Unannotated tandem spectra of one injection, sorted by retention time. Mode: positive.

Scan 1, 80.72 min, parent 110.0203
68.0500 | 30
68.9939 | 23
69.0452 | 112
72.9376 | 34
77.9992 | 487
87.0044 | 999
90.9481 | 32
93.0449 | 22
96.0095 | 38
110.0203 | 54

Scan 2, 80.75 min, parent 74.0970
56.0502 | 423
57.0342 | 160
57.0454 | 32
57.0705 | 10
70.0655 | 9
74.0969 | 999

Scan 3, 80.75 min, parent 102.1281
56.9654 | 999
61.0080 | 105
70.0131 | 377
79.0183 | 461
88.0234 | 69
102.1281 | 103

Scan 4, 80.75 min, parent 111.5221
56.9655 | 154
60.0450 | 88
68.0082 | 35
69.0454 | 75
70.0130 | 23
70.0657 | 94
77.0133 | 23
78.9992 | 124
79.0184 | 132
79.9971 | 102
88.0046 | 999
89.0023 | 599
95.0242 | 130
95.0607 | 23
97.0098 | 212
98.0076 | 175

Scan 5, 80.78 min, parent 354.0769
62.9823 | 177
64.9779 | 22
72.0813 | 30
104.0084 | 91
104.9924 | 196
132.9871 | 905
146.0185 | 106
158.0423 | 19
172.0343 | 41
216.0237 | 137
226.0680 | 91
230.1385 | 27
244.0788 | 407
336.0649 | 279
342.6870 | 19
354.0764 | 999

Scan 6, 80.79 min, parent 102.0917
56.9655 | 999
61.0079 | 56
70.0131 | 407
79.0183 | 407
88.0235 | 38
102.0918 | 38

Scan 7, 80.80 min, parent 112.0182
56.9655 | 46
68.0081 | 36
69.0453 | 94
70.0656 | 53
79.9970 | 131
84.0812 | 27
88.0045 | 85
89.0023 | 999
94.0401 | 42
95.0243 | 271
95.0607 | 26
98.0075 | 234
101.0111 | 21
112.0182 | 51

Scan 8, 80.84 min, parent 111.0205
56.9654 | 92
60.0451 | 41
78.9994 | 175
79.0182 | 67
83.0608 | 37
87.0045 | 21
88.0046 | 999
97.0098 | 225
111.0206 | 24

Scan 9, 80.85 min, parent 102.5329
56.9655 | 999
59.0610 | 38
61.0080 | 26
70.0132 | 327
71.8833 | 20
74.0967 | 22
79.0184 | 420
88.0237 | 74

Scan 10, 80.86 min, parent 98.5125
55.0548 | 32
56.0502 | 95
56.9655 | 999
57.0454 | 97
58.0293 | 42
58.0657 | 37
70.0656 | 85
71.0608 | 42
81.0452 | 86
82.0292 | 27
82.0656 | 78

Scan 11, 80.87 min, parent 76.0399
56.0501 | 23
58.0294 | 155
58.0658 | 999
59.0372 | 973
69.8782 | 54
76.0398 | 990

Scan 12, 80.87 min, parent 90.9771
73.0780 | 246
73.0845 | 999

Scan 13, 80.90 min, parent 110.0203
68.0500 | 34
69.0452 | 108
72.9377 | 45
77.9992 | 523
87.0044 | 999
90.9480 | 36
96.0096 | 44
110.0199 | 52

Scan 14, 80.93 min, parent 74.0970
56.0502 | 441
57.0342 | 176
57.0454 | 29
57.0705 | 11
70.0657 | 10
74.0969 | 999

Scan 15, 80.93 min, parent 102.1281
56.9654 | 999
61.0078 | 97
70.0131 | 431
79.0183 | 479
88.0234 | 84
102.1279 | 122

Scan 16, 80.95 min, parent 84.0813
55.0549 | 17
56.0501 | 227
57.0536 | 11
67.0548 | 16
84.0811 | 999

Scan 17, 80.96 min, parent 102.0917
56.9654 | 999
61.0079 | 97
70.0131 | 401
79.0183 | 433
88.0236 | 66
102.0914 | 46

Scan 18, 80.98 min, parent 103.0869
56.9654 | 821
58.9614 | 160
59.0067 | 33
59.0610 | 999
68.0120 | 42
70.0130 | 127
71.0111 | 55
79.0183 | 225
80.0160 | 80
82.0225 | 31
85.0762 | 37
86.0602 | 33
88.0234 | 46
91.0277 | 32
100.0246 | 28

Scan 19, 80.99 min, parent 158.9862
56.9654 | 202
58.9611 | 644
64.9781 | 37
72.0451 | 37
72.0811 | 39
76.9284 | 148
76.9334 | 568
90.9769 | 457
94.9437 | 135
97.9916 | 792
106.0413 | 101
115.0471 | 215
116.0019 | 592
117.9595 | 999
117.9976 | 157
118.9674 | 45
134.0123 | 228
135.9703 | 137
136.0080 | 220
139.0181 | 109
157.0285 | 55
158.9860 | 134

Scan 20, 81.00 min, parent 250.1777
56.9655 | 483
70.0277 | 270
134.0323 | 637
136.0616 | 294
140.0021 | 78
148.0613 | 55
185.9279 | 53
186.0068 | 190
204.0876 | 59
227.0587 | 55
227.0951 | 76
232.0823 | 307
250.1809 | 999

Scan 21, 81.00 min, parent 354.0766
62.9825 | 121
72.0813 | 27
88.9978 | 25
104.0082 | 63
104.9923 | 199
132.9871 | 875
144.0392 | 28
146.0186 | 114
172.0346 | 76
216.0236 | 120
226.0688 | 76
244.0786 | 335
336.0653 | 260
354.0762 | 999

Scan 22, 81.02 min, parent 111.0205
56.9655 | 134
60.0450 | 74
78.9993 | 157
79.0183 | 77
83.0607 | 35
88.0046 | 999
97.0097 | 215

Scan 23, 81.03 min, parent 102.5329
56.9654 | 999
59.0610 | 71
61.0079 | 40
70.0131 | 452
74.0603 | 20
79.0183 | 371
88.0236 | 78

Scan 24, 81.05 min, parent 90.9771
58.9744 | 117
65.0392 | 177
73.0845 | 999

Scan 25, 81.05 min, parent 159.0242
56.9654 | 205
58.9611 | 814
64.9779 | 26
72.0812 | 25
76.9283 | 140
76.9333 | 565
90.9769 | 543
94.9437 | 170
97.9915 | 923
100.0758 | 28
106.0415 | 77
115.0468 | 153
116.0019 | 741
116.0486 | 49
117.9595 | 999
117.9975 | 170
134.0122 | 251
135.9701 | 108
136.0080 | 252
139.0177 | 165
157.0278 | 59
159.0244 | 79

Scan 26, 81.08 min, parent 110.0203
68.0500 | 22
68.9939 | 20
69.0453 | 136
72.9375 | 44
77.9992 | 509
83.0607 | 23
87.0044 | 999
90.9480 | 32
93.0450 | 23
96.0097 | 40
110.0201 | 51

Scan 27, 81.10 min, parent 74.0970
56.0502 | 408
57.0342 | 149
57.0454 | 35
57.0705 | 10
70.0656 | 8
74.0969 | 999

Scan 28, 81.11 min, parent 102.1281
56.9654 | 999
61.0080 | 67
70.0131 | 401
79.0183 | 444
88.0235 | 79
102.1281 | 124

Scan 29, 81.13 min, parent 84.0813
55.0549 | 15
56.0501 | 236
57.0534 | 15
67.0547 | 19
82.0655 | 7
84.0811 | 999

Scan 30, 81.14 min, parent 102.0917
56.9654 | 999
61.0079 | 71
70.0131 | 379
79.0182 | 410
88.0234 | 67
102.0913 | 32

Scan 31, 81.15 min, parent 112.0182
56.9654 | 31
68.0080 | 35
69.0453 | 77
70.0657 | 59
77.0133 | 39
79.9970 | 125
84.0812 | 33
88.0046 | 49
89.0023 | 999
94.0402 | 32
95.0243 | 256
95.0607 | 36
98.0075 | 235
101.0108 | 29
112.0181 | 56

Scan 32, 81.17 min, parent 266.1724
56.9653 | 186
66.8815 | 26
95.0492 | 32
134.0327 | 35
149.0721 | 29
243.0534 | 72
243.0897 | 112
266.1722 | 999

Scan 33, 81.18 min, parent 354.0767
62.9823 | 196
64.9779 | 90
72.0812 | 26
104.0084 | 110
104.9925 | 224
132.9871 | 874
144.0404 | 40
146.0186 | 98
172.0342 | 31
175.8157 | 19
188.0293 | 20
216.0240 | 167
226.0686 | 101
244.0786 | 387
336.0652 | 276
354.0763 | 999

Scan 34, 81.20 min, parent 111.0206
56.9655 | 100
60.0450 | 64
78.9993 | 152
79.0184 | 49
83.0607 | 33
88.0046 | 999
97.0097 | 168

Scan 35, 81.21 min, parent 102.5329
56.9654 | 999
58.0656 | 28
59.0610 | 88
60.0815 | 25
61.0079 | 84
70.0131 | 493
71.8860 | 20
79.0183 | 349
84.0808 | 21
88.0234 | 68

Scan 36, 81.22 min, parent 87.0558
59.0611 | 277
60.0450 | 51
69.0528 | 23
70.0656 | 538
87.0556 | 999

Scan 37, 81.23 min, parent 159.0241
56.9654 | 172
58.9611 | 604
72.0448 | 25
72.0812 | 40
76.9284 | 129
76.9333 | 547
90.9769 | 435
94.9437 | 124
97.9915 | 730
100.0760 | 37
106.0415 | 98
115.0467 | 180
116.0019 | 596
116.0486 | 63
117.9595 | 999
117.9976 | 140
134.0121 | 176
135.9698 | 142
136.0080 | 199
139.0177 | 163
157.0278 | 45
159.0240 | 47

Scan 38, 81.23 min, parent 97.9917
56.9654 | 999
70.0655 | 41

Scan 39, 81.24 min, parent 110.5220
56.9654 | 86
60.0450 | 59
69.0452 | 93
70.0656 | 24
72.9375 | 21
77.9992 | 232
78.9994 | 128
79.0183 | 96
83.0608 | 45
87.0044 | 462
88.0045 | 999
90.9478 | 21
93.0450 | 25
97.0097 | 190
99.0136 | 22

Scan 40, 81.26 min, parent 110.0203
68.9938 | 26
69.0452 | 105
72.9374 | 36
77.9992 | 486
87.0044 | 999
90.9479 | 26
96.0098 | 42
110.0202 | 49

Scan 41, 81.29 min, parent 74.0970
56.0501 | 413
57.0341 | 160
57.0454 | 35
57.0705 | 10
70.0656 | 12
74.0969 | 999

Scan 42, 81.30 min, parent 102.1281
56.9654 | 999
61.0079 | 87
70.0130 | 421
70.9402 | 21
79.0183 | 372
88.0234 | 67
102.1280 | 110

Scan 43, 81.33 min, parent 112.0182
56.9654 | 29
68.0079 | 38
69.0452 | 94
70.0656 | 53
77.0132 | 26
79.9969 | 106
84.0810 | 35
88.0046 | 62
89.0022 | 999
94.0401 | 36
95.0242 | 256
95.0607 | 32
98.0075 | 204
101.0115 | 25
112.0179 | 43

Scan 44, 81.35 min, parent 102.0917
56.9654 | 999
61.0079 | 85
70.0131 | 423
79.0183 | 465
88.0234 | 72
102.0916 | 50

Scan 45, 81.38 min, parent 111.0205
56.9655 | 111
60.0450 | 62
70.0655 | 21
78.9993 | 148
79.0183 | 98
83.0608 | 20
88.0046 | 999
97.0098 | 214
111.0206 | 36

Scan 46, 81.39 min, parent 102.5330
56.9654 | 999
59.0609 | 36
61.0078 | 100
70.0130 | 325
79.0182 | 388
88.0233 | 86

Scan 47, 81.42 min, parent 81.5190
54.0345 | 319
56.9655 | 999
67.0424 | 51
70.0131 | 78
79.0182 | 64
79.0547 | 192

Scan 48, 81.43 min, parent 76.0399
58.0293 | 134
58.0658 | 999
59.0372 | 874
70.0805 | 57
76.0397 | 961

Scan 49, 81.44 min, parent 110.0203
68.0500 | 21
69.0452 | 123
72.9375 | 37
77.9992 | 576
83.0607 | 24
87.0044 | 999
90.9479 | 26
93.0450 | 24
96.0096 | 38
110.0201 | 58

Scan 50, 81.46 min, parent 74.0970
56.0501 | 411
57.0341 | 160
57.0454 | 34
57.0705 | 9
70.0657 | 9
74.0969 | 999

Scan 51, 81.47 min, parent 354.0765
56.9653 | 31
62.9823 | 169
64.9778 | 33
72.0810 | 34
98.9756 | 20
104.0083 | 107
104.9926 | 203
109.1012 | 19
110.0268 | 20
132.9870 | 921
144.0395 | 25
146.0185 | 111
172.0345 | 33
216.0240 | 163
226.0685 | 95
244.0784 | 376
273.0675 | 20
336.0647 | 265
354.0759 | 999

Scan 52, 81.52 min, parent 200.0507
55.0548 | 63
56.9655 | 357
57.0705 | 94
58.0658 | 389
58.9611 | 624
67.0548 | 49
69.0704 | 64
76.9287 | 384
76.9328 | 66
84.9601 | 163
97.9915 | 882
98.9756 | 210
116.0021 | 686
117.9602 | 84
117.9975 | 515
134.0125 | 157
135.9705 | 319
136.0081 | 999
139.0178 | 92
154.0189 | 63
158.9855 | 184
159.0243 | 281

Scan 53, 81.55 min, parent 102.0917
56.9655 | 999
61.0077 | 80
70.0131 | 515
79.0183 | 455
88.0237 | 76
102.0914 | 22

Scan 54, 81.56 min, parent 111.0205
56.9654 | 98
60.0450 | 47
78.9994 | 166
79.0184 | 45
83.0608 | 21
88.0046 | 999
97.0098 | 194

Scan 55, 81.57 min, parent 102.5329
56.9655 | 999
59.0610 | 66
61.0078 | 77
70.0131 | 446
71.8867 | 22
79.0183 | 410
88.0234 | 76

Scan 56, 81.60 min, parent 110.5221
56.9655 | 110
60.0450 | 72
69.0452 | 69
70.0658 | 22
72.9376 | 28
77.9992 | 236
78.9993 | 116
79.0183 | 88
83.0608 | 41
87.0044 | 480
88.0046 | 999
97.0098 | 202

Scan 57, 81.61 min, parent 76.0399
58.0294 | 145
58.0658 | 971
59.0372 | 999
76.0398 | 933

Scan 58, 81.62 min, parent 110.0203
68.0500 | 30
69.0453 | 114
72.9376 | 39
77.9992 | 564
82.0654 | 21
87.0044 | 999
90.9479 | 26
93.0449 | 27
96.0097 | 42
110.0202 | 60

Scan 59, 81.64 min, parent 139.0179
56.9654 | 999
97.9914 | 131
121.0391 | 50
121.0758 | 31

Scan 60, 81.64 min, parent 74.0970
56.0501 | 423
57.0341 | 167
57.0454 | 35
57.0705 | 11
70.0657 | 11
74.0969 | 999

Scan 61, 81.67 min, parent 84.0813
55.0549 | 14
56.0501 | 217
57.0535 | 13
67.0548 | 15
69.0578 | 6
84.0811 | 999

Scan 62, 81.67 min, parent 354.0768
56.9653 | 23
62.9823 | 88
69.9725 | 104
72.0813 | 25
104.0084 | 83
104.9926 | 183
132.9871 | 897
144.0392 | 29
146.0188 | 100
172.0344 | 41
200.9924 | 21
206.0387 | 28
216.0236 | 143
226.0682 | 107
244.0784 | 418
290.0621 | 25
336.0652 | 264
354.0762 | 999

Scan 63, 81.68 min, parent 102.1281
56.9654 | 999
61.0079 | 82
70.0131 | 375
79.0183 | 393
88.0235 | 97
102.1280 | 107

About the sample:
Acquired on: Q Exactive Plus
Run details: method: C8 reverse phase, positive mode ddMS2, Q Exactive Plus; run type: blank
Data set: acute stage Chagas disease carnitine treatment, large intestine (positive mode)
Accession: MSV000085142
